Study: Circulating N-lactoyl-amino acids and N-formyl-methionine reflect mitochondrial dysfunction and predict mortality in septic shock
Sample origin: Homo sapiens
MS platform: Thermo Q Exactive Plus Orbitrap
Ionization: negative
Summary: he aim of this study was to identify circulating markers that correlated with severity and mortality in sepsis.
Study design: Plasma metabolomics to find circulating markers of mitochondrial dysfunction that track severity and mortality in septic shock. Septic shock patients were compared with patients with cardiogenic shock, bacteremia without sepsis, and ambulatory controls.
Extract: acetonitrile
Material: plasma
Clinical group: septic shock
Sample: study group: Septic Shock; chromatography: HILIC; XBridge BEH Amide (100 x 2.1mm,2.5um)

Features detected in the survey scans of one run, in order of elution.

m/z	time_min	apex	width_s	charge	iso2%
318.017	2.26	1.2e5	10	-	-
197.057	2.26	4.5e4	10	-	-
300.707	2.26	3.0e4	14	-	-
319.005	2.28	2.7e5	12	-	-
316.019	2.28	1.3e5	9	-	-
255.620	2.28	4.4e4	10	-	-
104.026	2.28	3.1e4	40	-	-
321.002	2.30	2.7e5	11	1	-
537.331	2.30	2.3e5	24	1	-
578.346	2.30	1.9e5	24	1	-
301.939	2.30	9.3e4	11	-	-
510.253	2.30	9.1e4	19	1	-
303.937	2.30	8.9e4	11	-	-
106.044	2.30	8.2e4	17	-	-
169.062	2.30	5.6e4	12	-	-
309.055	2.30	4.6e4	21	-	-
194.036	2.30	4.4e4	10	-	-
202.933	2.30	3.7e4	6	-	-
233.155	2.30	3.6e4	86	-	-
563.347	2.30	3.6e4	19	-	-
120.909	2.32	9.3e4	10	-	-
279.035	2.32	8.9e4	11	-	-
281.033	2.32	8.0e4	11	-	-
524.278	2.32	7.5e4	21	-	-
118.911	2.32	7.3e4	12	-	-
139.051	2.32	4.7e4	14	-	-
540.331	2.32	3.8e4	17	-	-
162.901	2.32	3.3e4	10	-	-
152.011	2.32	2.8e4	6	-	-
163.897	2.34	1.7e5	9	1	106
124.040	2.34	1.2e5	18	-	-
136.877	2.34	1.0e5	9	-	-
222.013	2.34	2.9e4	6	-	-
125.047	2.34	2.9e4	9	-	-
167.083	2.37	3.1e5	21	1	-
199.109	2.37	2.2e5	11	-	-
134.895	2.37	2.0e5	14	-	-
138.875	2.37	9.5e4	10	-	-
259.130	2.37	7.6e4	13	-	-
105.038	2.37	7.6e4	49	-	-
